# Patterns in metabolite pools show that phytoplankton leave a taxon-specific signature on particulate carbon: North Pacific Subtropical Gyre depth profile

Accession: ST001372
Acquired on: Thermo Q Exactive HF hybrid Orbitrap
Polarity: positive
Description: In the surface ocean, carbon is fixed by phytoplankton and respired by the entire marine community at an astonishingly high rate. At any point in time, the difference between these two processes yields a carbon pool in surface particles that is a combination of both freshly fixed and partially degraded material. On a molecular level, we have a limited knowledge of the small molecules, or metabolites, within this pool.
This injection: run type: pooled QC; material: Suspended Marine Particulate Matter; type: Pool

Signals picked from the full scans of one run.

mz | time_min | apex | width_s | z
126.055 | 5.42 | 2.4e5 | 2 | -
112.040 | 5.42 | 2.1e5 | 2 | -
109.029 | 5.42 | 1.8e5 | 2 | -
113.024 | 5.42 | 1.7e5 | 2 | -
168.066 | 5.42 | 1.5e5 | 2 | -
123.056 | 5.42 | 1.4e5 | 5 | -
102.055 | 5.42 | 1.2e5 | 2 | -
145.050 | 5.42 | 1.0e5 | 3 | -
128.071 | 5.42 | 9.0e4 | 2 | -
112.076 | 5.42 | 8.3e4 | 2 | -
98.061 | 5.42 | 7.9e4 | 2 | -
125.060 | 5.42 | 7.4e4 | 2 | -
101.060 | 5.42 | 7.1e4 | 2 | -
141.055 | 5.42 | 6.7e4 | 3 | -
114.055 | 5.42 | 5.9e4 | 2 | -
231.117 | 5.42 | 5.7e4 | 2 | -
155.070 | 5.42 | 5.4e4 | 2 | -
104.071 | 5.42 | 5.4e4 | 2 | -
143.071 | 5.42 | 5.2e4 | 2 | -
138.055 | 5.42 | 5.0e4 | 2 | -
144.066 | 5.42 | 4.5e4 | 2 | -
157.123 | 5.42 | 4.1e4 | 6 | -
142.087 | 5.42 | 4.1e4 | 2 | -
177.055 | 5.42 | 3.9e4 | 2 | -
186.076 | 5.42 | 3.8e4 | 3 | -
274.202 | 5.43 | 4.2e4 | 3 | -
281.175 | 5.43 | 3.8e4 | 3 | -
816.381 | 5.44 | 5.6e4 | 3 | 2
136.022 | 5.45 | 1.4e5 | 20 | -
363.229 | 5.45 | 8.3e4 | 3 | 1
146.060 | 5.45 | 6.1e4 | 3 | -
473.201 | 5.48 | 5.8e4 | 3 | -
468.245 | 5.48 | 4.3e4 | 3 | -
599.839 | 5.49 | 4.4e4 | 3 | 2
111.021 | 5.49 | 2.7e5 | 5 | -
663.868 | 5.51 | 1.2e5 | 3 | 2
406.244 | 5.51 | 4.9e4 | 3 | -
552.303 | 5.52 | 1.1e5 | 9 | 1
489.234 | 5.53 | 8.8e4 | 9 | 1
400.241 | 5.54 | 7.3e4 | 3 | 3
524.271 | 5.54 | 5.5e4 | 7 | 1
507.245 | 5.54 | 4.0e4 | 8 | -
127.039 | 5.54 | 3.1e5 | 2 | -
111.045 | 5.54 | 1.3e5 | 2 | -
141.047 | 5.54 | 9.6e4 | 2 | -
109.029 | 5.54 | 6.2e4 | 2 | -
540.303 | 5.55 | 8.1e4 | 7 | 1
477.234 | 5.56 | 5.5e4 | 11 | 1
188.564 | 5.57 | 7.0e4 | 3 | -
111.021 | 5.58 | 2.8e5 | 4 | -
521.807 | 5.58 | 7.2e4 | 3 | 2
339.159 | 5.58 | 5.2e4 | 3 | -
472.770 | 5.59 | 6.8e4 | 5 | 2
156.991 | 5.59 | 1.2e5 | 6 | -
111.045 | 5.60 | 4.5e5 | 2 | -
99.045 | 5.60 | 2.4e5 | 2 | -
141.047 | 5.60 | 2.1e5 | 2 | -
109.029 | 5.60 | 1.7e5 | 2 | -
115.039 | 5.60 | 1.1e5 | 2 | -
113.024 | 5.60 | 1.0e5 | 2 | -
130.087 | 5.60 | 9.4e4 | 2 | -
96.045 | 5.60 | 8.7e4 | 2 | -
110.061 | 5.60 | 7.8e4 | 2 | -
128.071 | 5.60 | 4.5e4 | 2 | -
180.096 | 5.60 | 4.4e4 | 2 | -
112.076 | 5.60 | 4.3e4 | 2 | -
114.055 | 5.60 | 4.2e4 | 2 | -
199.988 | 5.61 | 5.8e5 | 33 | -
296.142 | 5.61 | 7.3e4 | 3 | -
415.158 | 5.61 | 1.7e5 | 3 | 1
410.203 | 5.61 | 1.4e5 | 3 | 1
656.350 | 5.61 | 1.3e5 | 3 | 2
604.319 | 5.61 | 7.5e4 | 3 | 1
393.176 | 5.61 | 4.7e4 | 2 | -
438.234 | 5.61 | 4.6e4 | 2 | -
609.274 | 5.61 | 4.4e4 | 3 | -
342.192 | 5.62 | 6.7e4 | 3 | -
111.021 | 5.63 | 2.5e5 | 4 | -
249.096 | 5.64 | 7.1e4 | 3 | -
243.088 | 5.65 | 1.1e5 | 2 | -
453.344 | 5.66 | 1.9e5 | 2 | 1
475.327 | 5.66 | 5.4e4 | 2 | -
549.256 | 5.66 | 4.6e4 | 9 | 1
498.402 | 5.66 | 4.5e4 | 3 | -
227.176 | 5.66 | 4.3e4 | 3 | -
538.287 | 5.66 | 4.1e4 | 12 | 1
183.989 | 5.67 | 4.3e4 | 11 | -
156.991 | 5.69 | 1.2e5 | 5 | -
415.158 | 5.70 | 1.7e5 | 3 | 1
410.203 | 5.70 | 1.4e5 | 3 | 1
438.234 | 5.70 | 4.6e4 | 3 | -
111.021 | 5.72 | 2.7e5 | 6 | -
156.991 | 5.72 | 1.3e5 | 9 | -
352.197 | 5.73 | 1.7e5 | 3 | 1
357.152 | 5.73 | 1.0e5 | 2 | -
286.202 | 5.74 | 7.7e4 | 3 | -
400.187 | 5.75 | 4.1e4 | 3 | -
188.564 | 5.76 | 1.0e5 | 13 | -
683.806 | 5.76 | 4.1e4 | 3 | 2
332.705 | 5.77 | 4.7e4 | 3 | -
591.266 | 5.77 | 4.2e4 | 19 | 1
494.297 | 5.79 | 6.4e4 | 9 | -
358.271 | 5.79 | 4.5e4 | 3 | -
111.021 | 5.79 | 2.6e5 | 2 | -
487.220 | 5.80 | 6.0e4 | 3 | 1
478.266 | 5.80 | 4.3e4 | 10 | -
220.133 | 5.81 | 4.8e4 | 3 | -
479.180 | 5.82 | 1.5e5 | 2 | 1
352.166 | 5.82 | 4.4e4 | 3 | -
189.055 | 5.84 | 7.8e4 | 4 | -
492.281 | 5.85 | 4.9e4 | 7 | -
416.228 | 5.85 | 4.6e4 | 4 | -
156.991 | 5.86 | 1.3e5 | 3 | -
353.160 | 5.86 | 4.9e4 | 4 | -
207.143 | 5.87 | 4.6e4 | 3 | -
99.045 | 5.88 | 4.2e5 | 1 | -
109.029 | 5.88 | 3.3e5 | 1 | -
141.047 | 5.88 | 2.9e5 | 2 | -
129.055 | 5.88 | 2.4e5 | 1 | -
113.060 | 5.88 | 2.3e5 | 2 | -
115.039 | 5.88 | 2.1e5 | 1 | -
126.055 | 5.88 | 1.7e5 | 1 | -
110.061 | 5.88 | 1.7e5 | 2 | -
96.045 | 5.88 | 1.6e5 | 2 | -
123.056 | 5.88 | 1.4e5 | 2 | -
130.087 | 5.88 | 1.3e5 | 2 | -
113.024 | 5.88 | 1.0e5 | 2 | -
141.055 | 5.88 | 8.6e4 | 2 | -
102.055 | 5.88 | 7.5e4 | 2 | -
124.040 | 5.88 | 7.5e4 | 6 | -
98.061 | 5.88 | 7.0e4 | 2 | -
150.085 | 5.88 | 6.2e4 | 2 | -
101.060 | 5.88 | 5.8e4 | 2 | -
128.071 | 5.88 | 5.7e4 | 2 | -
112.076 | 5.88 | 5.6e4 | 2 | -
273.207 | 5.88 | 5.0e4 | 5 | 2
231.117 | 5.88 | 4.7e4 | 2 | -
297.189 | 5.89 | 5.9e4 | 3 | -
396.166 | 5.89 | 4.3e4 | 3 | -
522.292 | 5.89 | 3.9e4 | 12 | -
384.192 | 5.91 | 4.2e4 | 3 | -
440.192 | 5.91 | 3.8e4 | 4 | -
156.991 | 5.92 | 1.2e5 | 4 | -
714.347 | 5.92 | 5.7e4 | 3 | 1
442.260 | 5.94 | 1.5e5 | 3 | 1
199.988 | 5.94 | 5.3e5 | 2 | -
111.044 | 5.94 | 2.6e5 | 2 | -
109.029 | 5.94 | 7.7e4 | 2 | -
126.055 | 5.94 | 6.1e4 | 2 | -
183.989 | 5.94 | 4.1e4 | 10 | -
216.096 | 5.95 | 5.3e4 | 8 | -
453.344 | 5.96 | 2.8e5 | 3 | 1
475.326 | 5.96 | 1.0e5 | 3 | 1
232.097 | 5.96 | 9.4e4 | 4 | -
552.303 | 5.96 | 8.7e4 | 9 | 1
227.176 | 5.96 | 7.3e4 | 3 | 2
533.070 | 5.96 | 5.5e4 | 3 | -
459.352 | 5.96 | 5.2e4 | 3 | -
531.073 | 5.96 | 4.8e4 | 3 | -
489.234 | 5.96 | 4.7e4 | 10 | -
209.081 | 5.96 | 2.4e5 | 3 | 1
350.197 | 5.96 | 7.8e4 | 3 | -
305.139 | 5.96 | 4.1e4 | 3 | -
199.988 | 5.97 | 5.2e5 | 4 | -
111.044 | 5.97 | 1.5e5 | 2 | -
185.558 | 5.97 | 5.4e4 | 3 | -
197.066 | 5.97 | 4.1e4 | 3 | -
322.165 | 5.97 | 3.9e4 | 3 | -
519.242 | 5.97 | 3.0e5 | 4 | 1
111.021 | 5.97 | 2.7e5 | 4 | -
497.260 | 5.97 | 1.9e5 | 3 | 1
542.318 | 5.98 | 9.5e4 | 3 | 1
295.155 | 5.98 | 4.1e4 | 3 | -
113.060 | 6.01 | 4.7e5 | 2 | -
109.029 | 6.01 | 3.6e5 | 2 | -
115.039 | 6.01 | 3.4e5 | 2 | -
126.055 | 6.01 | 2.7e5 | 2 | -
110.061 | 6.01 | 2.6e5 | 2 | -
141.047 | 6.01 | 2.6e5 | 2 | 1
96.045 | 6.01 | 1.8e5 | 2 | -
130.087 | 6.01 | 1.5e5 | 2 | -
113.024 | 6.01 | 1.0e5 | 2 | -
98.061 | 6.01 | 8.6e4 | 2 | -
112.076 | 6.01 | 7.8e4 | 2 | -
125.060 | 6.01 | 6.9e4 | 2 | -
114.055 | 6.01 | 5.8e4 | 2 | -
128.071 | 6.01 | 5.7e4 | 2 | -
143.071 | 6.01 | 5.5e4 | 2 | -
220.133 | 6.01 | 6.9e4 | 3 | -
156.991 | 6.02 | 1.2e5 | 3 | -
352.166 | 6.04 | 4.2e4 | 3 | -
610.345 | 6.05 | 4.6e4 | 10 | 1
111.044 | 6.08 | 1.6e5 | 2 | -
110.061 | 6.08 | 1.5e5 | 2 | -
96.045 | 6.08 | 1.2e5 | 2 | -
99.045 | 6.08 | 7.6e4 | 3 | -
113.024 | 6.08 | 7.1e4 | 2 | -
126.055 | 6.08 | 5.7e4 | 2 | -
619.297 | 6.08 | 4.2e4 | 10 | -
141.047 | 6.08 | 1.1e5 | 3 | -
